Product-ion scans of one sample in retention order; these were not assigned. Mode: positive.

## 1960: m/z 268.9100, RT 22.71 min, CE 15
- 194.8678 (999),
- 190.9016 (942),
- 212.8849 (735),
- 208.8996 (716),
- 111.8714 (679),
- 203.8072 (584),
- 233.9074 (584),
- 210.8659 (565),
- 139.0839 (547),
- 192.8726 (528)

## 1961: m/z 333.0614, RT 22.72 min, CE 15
- 214.9168 (999),
- 158.9259 (935),
- 268.8280 (744),
- 240.8761 (743),
- 169.9816 (701),
- 186.8377 (680),
- 209.8718 (680),
- 250.8270 (617),
- 300.8050 (617),
- 246.8118 (531)

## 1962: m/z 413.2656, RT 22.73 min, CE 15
- 265.8075 (999),
- 413.2644 (640),
- 236.1439 (493),
- 162.9032 (482),
- 233.8305 (482),
- 360.8767 (447),
- 265.8020 (443),
- 267.8401 (390),
- 220.8656 (356),
- 260.7658 (356)

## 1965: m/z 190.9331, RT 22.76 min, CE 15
- 132.9046 (999),
- 150.9126 (240),
- 134.9016 (217),
- 135.0429 (217),
- 166.0631 (217),
- 105.0696 (194),
- 118.9212 (183),
- 107.0490 (177),
- 150.9202 (143),
- 116.1248 (131)

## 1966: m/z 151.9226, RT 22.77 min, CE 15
- 112.2696 (999)

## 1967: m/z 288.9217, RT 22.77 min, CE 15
- 210.8723 (999),
- 212.8816 (880),
- 132.9042 (711),
- 230.8805 (677),
- 229.8769 (559),
- 212.8700 (542),
- 224.9148 (542),
- 206.9018 (525),
- 190.9740 (457),
- 199.8331 (457)

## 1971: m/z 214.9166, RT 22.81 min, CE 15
- 173.0559 (999),
- 153.0546 (526),
- 132.9053 (386),
- 201.0398 (368),
- 178.0846 (350),
- 136.9032 (350),
- 189.1046 (315),
- 124.9672 (280),
- 150.9122 (263),
- 157.0267 (263)

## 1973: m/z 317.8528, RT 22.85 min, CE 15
- 185.0396 (999),
- 252.8539 (823),
- 198.8293 (529),
- 173.8660 (514),
- 184.8877 (514),
- 193.8432 (470),
- 234.8890 (455),
- 242.2045 (441),
- 243.0437 (426),
- 144.8680 (397)

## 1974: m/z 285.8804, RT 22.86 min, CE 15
- 209.8723 (999),
- 227.8832 (337),
- 250.9011 (327),
- 210.8810 (251),
- 212.8700 (220),
- 210.8756 (200),
- 196.8699 (133),
- 227.9936 (87),
- 245.8968 (82),
- 265.0225 (80)

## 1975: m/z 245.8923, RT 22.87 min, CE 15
- 149.0978 (999),
- 176.9797 (999),
- 188.9032 (864),
- 180.9226 (783),
- 116.9331 (702),
- 182.9388 (648),
- 112.8980 (621),
- 174.1029 (621),
- 147.0712 (594),
- 198.9310 (567)

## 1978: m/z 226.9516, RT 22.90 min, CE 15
- 132.9070 (999),
- 149.9085 (519),
- 132.9003 (517),
- 156.8911 (419),
- 152.9045 (299),
- 148.9243 (289),
- 128.8965 (249),
- 194.9076 (239),
- 150.9096 (229),
- 147.9949 (209)

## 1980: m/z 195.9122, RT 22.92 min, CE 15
- 138.9643 (999),
- 120.9541 (676),
- 166.9923 (426),
- 138.9527 (382),
- 138.9178 (323),
- 167.9187 (323),
- 181.0754 (323),
- 150.9125 (304),
- 101.0434 (294),
- 136.9308 (220)

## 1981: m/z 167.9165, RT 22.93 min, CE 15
- 112.9569 (999),
- 116.9316 (976),
- 122.9553 (349),
- 111.8932 (325)

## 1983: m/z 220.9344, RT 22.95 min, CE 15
- 211.9225 (999),
- 111.8908 (904),
- 127.9125 (856),
- 142.1609 (833),
- 129.9014 (567),
- 207.0302 (547),
- 132.9048 (526),
- 165.8836 (523),
- 135.0478 (519),
- 211.8857 (500)

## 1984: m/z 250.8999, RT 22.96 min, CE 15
- 132.9035 (999),
- 151.9227 (749),
- 133.9124 (535),
- 187.0528 (511),
- 168.8658 (452),
- 222.0710 (416),
- 140.9121 (404),
- 237.0864 (285),
- 150.9108 (274),
- 191.0767 (274)

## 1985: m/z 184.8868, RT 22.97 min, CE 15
- 122.9564 (999),
- 138.9509 (411),
- 156.9674 (353),
- 132.9048 (294),
- 138.9656 (274)

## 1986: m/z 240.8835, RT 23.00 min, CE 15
- 121.0061 (999),
- 150.9162 (999),
- 192.9147 (999),
- 172.8596 (904),
- 147.0844 (855),
- 104.0520 (809),
- 120.9553 (761),
- 140.8695 (666)

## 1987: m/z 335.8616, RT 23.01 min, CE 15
- 130.9072 (999),
- 292.9007 (938),
- 205.8399 (836),
- 250.8955 (795),
- 290.9109 (795),
- 136.0607 (693),
- 187.8315 (673),
- 123.9977 (652),
- 151.0175 (632),
- 152.9005 (632)

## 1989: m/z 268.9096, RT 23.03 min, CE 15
- 192.8737 (999),
- 115.9454 (712),
- 187.8547 (659),
- 210.8790 (602),
- 140.9595 (489),
- 171.8570 (478),
- 102.0318 (414),
- 211.8799 (403),
- 123.9504 (372),
- 105.9461 (276)

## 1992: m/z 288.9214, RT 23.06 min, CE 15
- 209.8880 (999),
- 229.8725 (964),
- 243.8614 (929),
- 163.0548 (859),
- 174.0387 (719),
- 203.2253 (596),
- 246.2220 (596),
- 174.9000 (543),
- 211.8684 (543),
- 180.9182 (508)

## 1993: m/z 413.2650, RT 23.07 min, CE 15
- 257.8481 (999),
- 355.8018 (673),
- 256.8524 (456),
- 413.2613 (456),
- 250.3040 (434),
- 301.9357 (380),
- 302.2899 (380),
- 200.8821 (348),
- 286.8360 (337),
- 280.8929 (326)

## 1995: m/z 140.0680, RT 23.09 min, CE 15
- 127.3582 (999),
- 104.3272 (954),
- 109.3212 (859)

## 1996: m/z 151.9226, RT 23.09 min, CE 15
- 105.6318 (999)

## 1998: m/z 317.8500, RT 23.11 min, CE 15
- 187.8847 (999),
- 232.8270 (939),
- 265.8333 (899),
- 270.8462 (759),
- 262.8716 (639),
- 186.8806 (599),
- 221.1346 (539),
- 110.9737 (519),
- 276.8345 (519),
- 233.8336 (477)

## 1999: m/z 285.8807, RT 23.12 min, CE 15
- 209.8730 (999),
- 227.8834 (509),
- 209.8672 (262),
- 211.8730 (246),
- 210.8745 (144),
- 192.8701 (133),
- 250.8978 (128),
- 140.9132 (124),
- 224.9173 (115),
- 178.0851 (108)

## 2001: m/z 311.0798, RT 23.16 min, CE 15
- 209.8735 (999),
- 250.8984 (182),
- 227.8863 (173),
- 192.8724 (101),
- 228.8884 (96),
- 211.8731 (86),
- 211.8787 (68),
- 268.9070 (64),
- 253.8961 (61),
- 205.8454 (59)

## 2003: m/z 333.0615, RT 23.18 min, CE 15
- 276.8171 (999),
- 237.2971 (886),
- 274.8613 (716),
- 269.8100 (698),
- 234.8439 (622),
- 149.9031 (550),
- 232.8270 (528),
- 192.9366 (509),
- 272.8453 (490),
- 136.9464 (452)

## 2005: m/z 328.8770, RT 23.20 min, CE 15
- 249.8299 (999),
- 232.8267 (882),
- 269.8388 (554),
- 287.8466 (478),
- 194.7893 (372),
- 218.8342 (372),
- 269.3130 (372),
- 247.9603 (361),
- 251.8367 (330),
- 273.3112 (298)

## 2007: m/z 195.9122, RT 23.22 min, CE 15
- 117.0441 (999),
- 144.8376 (853),
- 138.9492 (738),
- 109.9894 (708),
- 108.0044 (687),
- 150.9849 (562),
- 132.9068 (437),
- 152.9382 (437),
- 180.9401 (375),
- 140.9604 (354)

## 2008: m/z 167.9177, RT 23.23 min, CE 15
- 123.9577 (999),
- 120.9564 (749),
- 136.0617 (687),
- 132.1464 (593),
- 112.9568 (494),
- 121.9754 (489),
- 108.9727 (468),
- 131.1227 (468),
- 132.9064 (437)

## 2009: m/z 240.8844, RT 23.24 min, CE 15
- 156.8941 (999),
- 133.1042 (660),
- 154.8606 (642),
- 176.9116 (553),
- 149.9072 (410),
- 150.9120 (375),
- 200.2397 (285),
- 134.9827 (268)

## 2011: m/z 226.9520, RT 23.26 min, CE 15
- 149.9068 (999),
- 130.8977 (679),
- 132.9046 (598),
- 150.9141 (566),
- 109.9679 (505),
- 156.8929 (478),
- 132.9006 (412),
- 156.8884 (408),
- 140.8702 (268),
- 146.0947 (267)

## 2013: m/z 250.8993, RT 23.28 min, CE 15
- 132.9051 (999),
- 167.9182 (597),
- 130.8996 (425),
- 225.9407 (425),
- 176.8963 (384),
- 152.9056 (375),
- 167.8704 (310),
- 150.9125 (287),
- 114.9539 (285),
- 149.9127 (276)

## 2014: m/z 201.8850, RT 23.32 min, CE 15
- 187.0956 (999),
- 144.9267 (552),
- 128.9067 (412),
- 144.8650 (368),
- 147.1148 (368)

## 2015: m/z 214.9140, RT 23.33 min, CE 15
- 117.0430 (999),
- 168.9122 (950),
- 132.9051 (926),
- 151.9157 (826),
- 155.8611 (797),
- 133.9044 (463),
- 150.9135 (366),
- 155.8654 (344)

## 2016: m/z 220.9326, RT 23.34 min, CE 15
- 133.9112 (999),
- 207.0354 (923),
- 148.9088 (863),
- 150.9152 (620),
- 146.9714 (484),
- 132.9030 (454),
- 151.9130 (348),
- 165.0676 (333),
- 177.1253 (272),
- 138.9678 (257)

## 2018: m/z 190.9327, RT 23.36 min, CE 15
- 150.9169 (999),
- 132.9042 (557),
- 135.0458 (451),
- 151.9210 (212),
- 122.9713 (205),
- 133.9017 (164),
- 104.9472 (123),
- 172.0956 (123)

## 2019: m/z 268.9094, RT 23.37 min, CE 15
- 210.8772 (999),
- 233.8603 (305),
- 188.8681 (274),
- 176.9118 (259),
- 205.8654 (228),
- 211.1148 (206),
- 214.0551 (191),
- 113.8692 (183),
- 144.8639 (175),
- 145.0294 (175)

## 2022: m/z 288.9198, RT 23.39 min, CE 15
- 190.8725 (999),
- 248.9229 (802),
- 199.8334 (676),
- 186.8659 (619),
- 229.8801 (619),
- 127.8636 (563),
- 209.8722 (563),
- 212.8721 (563),
- 211.8749 (543),
- 210.8709 (506)

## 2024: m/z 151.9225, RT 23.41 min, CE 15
- 124.8386 (999),
- 128.8333 (923),
- 109.9871 (811),
- 129.1408 (735),
- 137.0209 (302)

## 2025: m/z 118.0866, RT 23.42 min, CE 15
- 102.4836 (999)

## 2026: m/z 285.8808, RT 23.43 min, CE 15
- 209.8722 (999),
- 227.8870 (372),
- 210.8700 (180),
- 229.8774 (123),
- 210.1323 (100),
- 212.8696 (86),
- 136.0611 (84),
- 227.8798 (83),
- 120.9537 (82),
- 128.8709 (82)

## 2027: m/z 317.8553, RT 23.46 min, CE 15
- 174.8976 (999),
- 213.8817 (972),
- 139.0802 (918),
- 215.8260 (864),
- 278.8586 (729),
- 175.8320 (675),
- 132.9052 (670),
- 255.8783 (621),
- 233.8428 (617),
- 223.9344 (594)

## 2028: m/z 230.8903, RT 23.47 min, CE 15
- 198.9329 (999),
- 144.8653 (736),
- 133.9128 (719),
- 147.0479 (596),
- 159.0925 (579),
- 191.1066 (543),
- 218.9492 (526),
- 119.0864 (436),
- 162.8762 (403),
- 164.9187 (401)

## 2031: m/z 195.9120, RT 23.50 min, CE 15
- 182.0719 (999),
- 187.9973 (999),
- 169.0766 (948),
- 120.9551 (922),
- 143.0867 (794),
- 132.9001 (717),
- 156.9729 (692),
- 138.9525 (563),
- 154.0777 (512),
- 136.9311 (410)

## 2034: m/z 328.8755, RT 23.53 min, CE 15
- 267.8362 (999),
- 250.8319 (895),
- 249.8276 (846),
- 314.1341 (813),
- 305.8640 (799),
- 287.8467 (683),
- 117.0654 (667),
- 272.8489 (634),
- 217.8432 (602),
- 231.8260 (585)

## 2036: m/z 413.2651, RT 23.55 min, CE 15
- 413.2610 (999),
- 300.8219 (684),
- 229.9941 (640),
- 345.7676 (541),
- 371.7624 (475),
- 351.8292 (452),
- 394.1677 (419),
- 269.8231 (408),
- 345.0027 (397),
- 341.7933 (386)

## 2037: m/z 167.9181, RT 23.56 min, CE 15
- 122.9566 (999),
- 141.0706 (946),
- 104.0996 (894),
- 135.0047 (736),
- 140.9656 (736)

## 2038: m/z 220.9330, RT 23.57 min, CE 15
- 132.9029 (999),
- 109.0130 (657),
- 118.9140 (592),
- 156.9784 (460),
- 195.1158 (447),
- 133.9103 (421),
- 134.0529 (381),
- 134.9169 (381),
- 138.9515 (289),
- 206.1071 (289)

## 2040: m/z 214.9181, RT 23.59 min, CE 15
- 132.9057 (999),
- 174.9667 (345),
- 197.8852 (327),
- 133.9148 (291),
- 150.9146 (291),
- 173.8639 (254),
- 178.9260 (254)

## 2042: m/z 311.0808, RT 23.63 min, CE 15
- 209.8724 (999),
- 227.8843 (313),
- 210.8788 (251),
- 250.8950 (176),
- 224.9201 (171),
- 251.9026 (167),
- 192.8697 (145),
- 211.8696 (127),
- 205.8412 (115),
- 250.9004 (101)

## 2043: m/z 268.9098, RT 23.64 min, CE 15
- 202.8560 (999),
- 207.8851 (972),
- 171.8600 (959),
- 210.8813 (675),
- 212.8844 (624),
- 233.8622 (621),
- 228.8879 (459),
- 168.9850 (446),
- 148.8870 (432),
- 212.8729 (409)

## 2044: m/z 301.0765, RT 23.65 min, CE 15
- 172.8620 (999),
- 214.9956 (791),
- 196.8743 (687),
- 239.0661 (687),
- 141.9116 (645),
- 173.8525 (562),
- 209.8704 (541),
- 176.8529 (520),
- 231.1062 (520),
- 178.0742 (500)

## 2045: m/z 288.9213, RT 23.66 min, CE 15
- 133.9055 (999),
- 211.8721 (717),
- 183.8882 (636),
- 229.8700 (636),
- 210.8727 (593),
- 172.0617 (444),
- 203.8728 (424),
- 238.8769 (404),
- 164.9390 (373),
- 210.8785 (345)

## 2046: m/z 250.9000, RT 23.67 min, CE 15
- 150.9142 (999),
- 167.9188 (548),
- 149.9047 (469),
- 194.9096 (451),
- 134.8944 (345),
- 169.9098 (336),
- 151.9192 (327),
- 210.9134 (318),
- 202.9221 (283),
- 110.0478 (230)

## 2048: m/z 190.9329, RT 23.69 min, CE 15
- 132.9039 (999),
- 150.9154 (326),
- 152.9003 (236),
- 129.9721 (220),
- 137.9792 (187),
- 105.9023 (186),
- 107.0488 (181),
- 122.9675 (176),
- 131.9092 (169),
- 137.0770 (159)

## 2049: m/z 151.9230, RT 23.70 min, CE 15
- 123.0459 (999),
- 148.9937 (355)

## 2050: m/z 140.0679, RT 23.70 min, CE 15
- 119.7074 (999)

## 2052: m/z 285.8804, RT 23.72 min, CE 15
- 209.8728 (999),
- 227.8897 (207),
- 192.8693 (195),
- 227.8815 (157),
- 229.8757 (153),
- 212.8735 (151),
- 194.9115 (91),
- 177.8823 (85),
- 202.9215 (81),
- 172.8577 (79)

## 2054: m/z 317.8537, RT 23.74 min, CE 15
- 209.8729 (999),
- 136.0682 (796),
- 172.9480 (749),
- 299.8916 (562),
- 263.8560 (525),
- 282.8215 (468),
- 197.8323 (453),
- 212.8699 (453),
- 214.8867 (453),
- 218.8261 (437)

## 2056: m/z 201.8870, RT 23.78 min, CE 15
- 114.9539 (999),
- 155.8980 (908),
- 158.9209 (908),
- 156.8891 (863),
- 139.8907 (681),
- 146.9164 (681),
- 161.2009 (681)

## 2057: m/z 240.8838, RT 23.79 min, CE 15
- 149.9069 (999),
- 196.9178 (883),
- 134.9014 (571),
- 137.0368 (571),
- 178.9058 (365),
- 191.9177 (365),
- 206.9068 (333),
- 144.0651 (317),
- 168.9254 (317),
- 171.8565 (301)

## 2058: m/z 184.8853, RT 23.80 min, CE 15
- 110.9584 (999),
- 170.0636 (731),
- 132.9047 (609),
- 106.9629 (585),
- 137.9659 (585),
- 167.9186 (554),
- 156.8847 (512),
- 174.0802 (512),
- 138.9777 (487),
- 122.9484 (366)

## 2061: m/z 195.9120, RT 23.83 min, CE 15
- 151.9406 (999),
- 106.9531 (931),
- 132.9037 (902),
- 109.0745 (749),
- 122.9039 (749),
- 137.0118 (726),
- 138.9641 (590),
- 169.0533 (590),
- 140.9508 (477),
- 137.1027 (409)

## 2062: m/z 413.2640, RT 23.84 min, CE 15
- 413.2701 (999),
- 267.8074 (937),
- 352.7561 (812),
- 373.7606 (728),
- 116.9312 (624),
- 277.8135 (624),
- 327.8011 (624),
- 130.0784 (603),
- 314.8342 (583),
- 357.7941 (520)

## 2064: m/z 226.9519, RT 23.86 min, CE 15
- 132.9044 (999),
- 149.9061 (642),
- 167.9158 (574),
- 136.9042 (464),
- 151.9220 (428),
- 152.1097 (232),
- 187.0656 (214),
- 170.9051 (205),
- 161.1348 (204),
- 150.9118 (187)

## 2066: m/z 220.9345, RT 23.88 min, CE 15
- 133.9126 (999),
- 140.9621 (287),
- 113.8867 (273),
- 151.9150 (265),
- 149.9085 (221),
- 161.9215 (214),
- 127.1026 (192),
- 131.9154 (169),
- 133.9076 (164),
- 156.9209 (162)

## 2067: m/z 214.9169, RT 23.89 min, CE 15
- 141.1472 (999),
- 179.8129 (626),
- 140.9188 (522),
- 207.9441 (418),
- 155.8629 (343),
- 138.9302 (298),
- 133.1299 (283),
- 156.8880 (268),
- 160.0757 (253),
- 187.0540 (253)

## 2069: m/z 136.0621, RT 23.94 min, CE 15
- 102.9252 (999)

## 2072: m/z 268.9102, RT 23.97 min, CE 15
- 132.9072 (999),
- 136.0606 (854),
- 209.8794 (843),
- 226.9297 (763),
- 171.8579 (734),
- 133.0110 (708),
- 187.8522 (708),
- 246.8036 (654),
- 170.8597 (599),
- 190.8954 (599)

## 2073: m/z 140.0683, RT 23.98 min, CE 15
- 100.9605 (999),
- 111.4636 (555)

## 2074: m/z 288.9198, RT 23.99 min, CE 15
- 210.8708 (999),
- 276.1004 (652),
- 247.2602 (597),
- 245.0606 (532),
- 268.7740 (423),
- 209.8722 (375),
- 111.8683 (369),
- 156.8688 (369),
- 225.8894 (369),
- 224.9135 (358)

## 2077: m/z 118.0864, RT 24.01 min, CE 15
- 102.7962 (999),
- 118.0892 (607),
- 114.4109 (352),
- 104.1517 (333)

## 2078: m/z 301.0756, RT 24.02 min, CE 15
- 132.1683 (999),
- 299.1806 (936),
- 200.8543 (777),
- 238.9487 (539),
- 189.1287 (523),
- 132.9026 (507),
- 128.8720 (476),
- 222.9088 (476),
- 119.0268 (460),
- 174.8768 (460)

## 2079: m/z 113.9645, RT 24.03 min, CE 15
- 107.2200 (999)

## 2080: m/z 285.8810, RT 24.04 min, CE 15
- 209.8709 (999),
- 209.8762 (400),
- 227.8804 (260),
- 111.8909 (122),
- 128.8718 (114),
- 229.8772 (104),
- 157.8713 (92),
- 171.8640 (89),
- 140.9172 (79),
- 192.8725 (78)

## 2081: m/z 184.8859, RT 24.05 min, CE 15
- 149.9063 (999),
- 122.9579 (653),
- 166.9373 (507),
- 138.9546 (461),
- 174.9564 (290),
- 122.9616 (273),
- 156.8934 (261),
- 140.9657 (217),
- 169.0765 (217),
- 147.8966 (203)

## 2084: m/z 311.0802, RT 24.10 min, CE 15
- 209.8737 (999),
- 228.8869 (341),
- 227.8856 (324),
- 210.8756 (283),
- 210.8690 (251),
- 211.8688 (216),
- 250.8977 (184),
- 135.9194 (110),
- 286.8467 (107),
- 248.8222 (97)

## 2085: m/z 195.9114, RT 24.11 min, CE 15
- 120.9542 (999),
- 156.9646 (906),
- 139.0642 (837),
- 149.9081 (837),
- 132.9060 (767),
- 142.0723 (697),
- 186.0368 (627),
- 155.0565 (438),
- 107.0502 (393),
- 122.9484 (349)

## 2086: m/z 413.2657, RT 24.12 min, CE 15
- 204.8358 (999),
- 253.0244 (699),
- 278.7723 (685),
- 356.7737 (528),
- 371.8154 (514),
- 237.2125 (471),
- 277.8317 (457),
- 355.8074 (444),
- 376.8327 (428),
- 271.8895 (428)

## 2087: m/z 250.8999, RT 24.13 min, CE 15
- 149.9044 (999),
- 178.9133 (707),
- 132.9037 (585),
- 153.9259 (487),
- 200.8902 (414),
- 170.0832 (402),
- 150.9179 (375),
- 139.9551 (341),
- 167.8704 (341),
- 236.1016 (329)

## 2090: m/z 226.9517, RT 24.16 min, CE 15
- 132.9030 (999),
- 149.9076 (563),
- 150.9150 (480),
- 192.9829 (264),
- 133.9049 (253),
- 156.8875 (217),
- 167.9130 (169),
- 168.9276 (150),
- 186.9340 (150),
- 188.9010 (150)

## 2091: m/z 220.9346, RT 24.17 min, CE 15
- 133.9148 (999),
- 151.9198 (699),
- 192.9604 (699),
- 182.0803 (625),
- 150.9139 (589),
- 118.9082 (534),
- 154.8932 (515),
- 133.9080 (468),
- 169.8893 (460),
- 132.9048 (409)

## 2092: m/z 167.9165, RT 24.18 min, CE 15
- 140.9711 (999),
- 112.9569 (506),
- 134.9399 (338),
- 115.0418 (310),
- 141.0603 (197)

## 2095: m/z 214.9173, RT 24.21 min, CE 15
- 140.8981 (999),
- 154.8959 (833),
- 143.1248 (721),
- 116.9313 (666),
- 203.0747 (555),
- 101.9390 (549),
- 110.0349 (527),
- 157.8599 (500),
- 133.9114 (472),
- 134.9030 (416)

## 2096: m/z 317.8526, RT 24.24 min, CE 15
- 230.9046 (999),
- 231.8341 (977),
- 302.2680 (956),
- 214.8802 (760),
- 232.8319 (739),
- 116.9307 (717),
- 254.8700 (660),
- 309.8091 (652),
- 134.9213 (608),
- 193.8680 (586)

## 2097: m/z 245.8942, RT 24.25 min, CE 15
- 180.9196 (999),
- 137.9933 (548),
- 172.8606 (408),
- 165.9231 (398),
- 167.9220 (365),
- 229.8766 (311),
- 100.9370 (258),
- 209.8249 (258),
- 180.8989 (236),
- 206.9154 (236)

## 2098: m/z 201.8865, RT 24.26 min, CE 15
- 106.9616 (999),
- 156.8933 (919),
- 144.9057 (642),
- 172.0748 (606),
- 100.9517 (571),
- 126.0386 (535),
- 186.0676 (500)

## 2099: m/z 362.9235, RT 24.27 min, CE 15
- 189.0706 (999),
- 126.1108 (839),
- 307.8473 (839),
- 312.8082 (719),
- 287.8497 (639),
- 300.8463 (639),
- 336.8647 (599),
- 260.8247 (579),
- 285.1638 (500),
- 306.8195 (480)

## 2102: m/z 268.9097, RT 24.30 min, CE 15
- 210.8729 (999),
- 209.8713 (855),
- 206.9001 (578),
- 197.9050 (505),
- 212.8771 (470),
- 171.8564 (463),
- 196.9333 (385),
- 192.8652 (337),
- 129.0681 (325),
- 213.8784 (325)

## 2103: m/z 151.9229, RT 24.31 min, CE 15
- 113.0747 (999),
- 110.0102 (726),
- 112.5939 (681)

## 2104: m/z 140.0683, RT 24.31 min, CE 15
- 128.0621 (999)

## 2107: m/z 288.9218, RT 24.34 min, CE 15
- 229.8798 (999),
- 217.8790 (926),
- 211.8694 (918),
- 171.8598 (854),
- 217.8445 (818),
- 204.8346 (745),
- 254.8268 (745),
- 157.8944 (726),
- 210.8701 (726),
- 141.1216 (636)

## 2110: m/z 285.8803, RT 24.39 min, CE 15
- 209.8741 (999),
- 209.8679 (780),
- 227.8857 (534),
- 209.8792 (241),
- 211.8757 (211),
- 229.8750 (173),
- 167.0041 (158),
- 212.8730 (146),
- 134.9423 (142),
- 128.8742 (123)

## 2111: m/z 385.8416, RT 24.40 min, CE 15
- 331.2383 (999),
- 320.8452 (920),
- 256.8472 (893),
- 132.9050 (872),
- 286.7910 (808),
- 294.8491 (808),
- 352.8000 (659),
- 218.8841 (638),
- 234.8379 (638),
- 301.8138 (617)

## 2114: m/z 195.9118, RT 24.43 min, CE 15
- 138.9642 (999),
- 132.9048 (713),
- 140.8966 (680),
- 136.9038 (510),
- 172.9114 (404),
- 104.9576 (333),
- 139.0193 (319),
- 140.9638 (319),
- 165.9292 (298),
- 132.9097 (281)

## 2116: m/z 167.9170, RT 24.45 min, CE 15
- 141.0692 (999),
- 104.9484 (755),
- 132.9025 (438),
- 149.9073 (422),
- 112.9534 (355)

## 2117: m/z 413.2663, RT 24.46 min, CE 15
- 204.8371 (999),
- 262.8059 (706),
- 148.0612 (637),
- 234.8438 (482),
- 301.8441 (482),
- 152.0557 (448),
- 312.8053 (413),
- 316.9240 (413),
- 355.8110 (413),
- 113.9436 (396)

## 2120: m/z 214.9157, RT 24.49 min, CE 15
- 173.0779 (999),
- 188.9736 (698),
- 201.0418 (539),
- 160.0850 (476),
- 120.9540 (396),
- 163.0697 (380),
- 155.8604 (349),
- 156.8660 (333),
- 134.8974 (317),
- 196.9003 (317)

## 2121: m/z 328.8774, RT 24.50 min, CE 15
- 232.8261 (999),
- 241.8455 (986),
- 210.8847 (733),
- 253.8195 (680),
- 220.8819 (666),
- 289.8446 (573),
- 324.6979 (493),
- 295.8370 (466),
- 191.8656 (453),
- 287.8475 (453)

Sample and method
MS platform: Waters SYNAPT G2-S
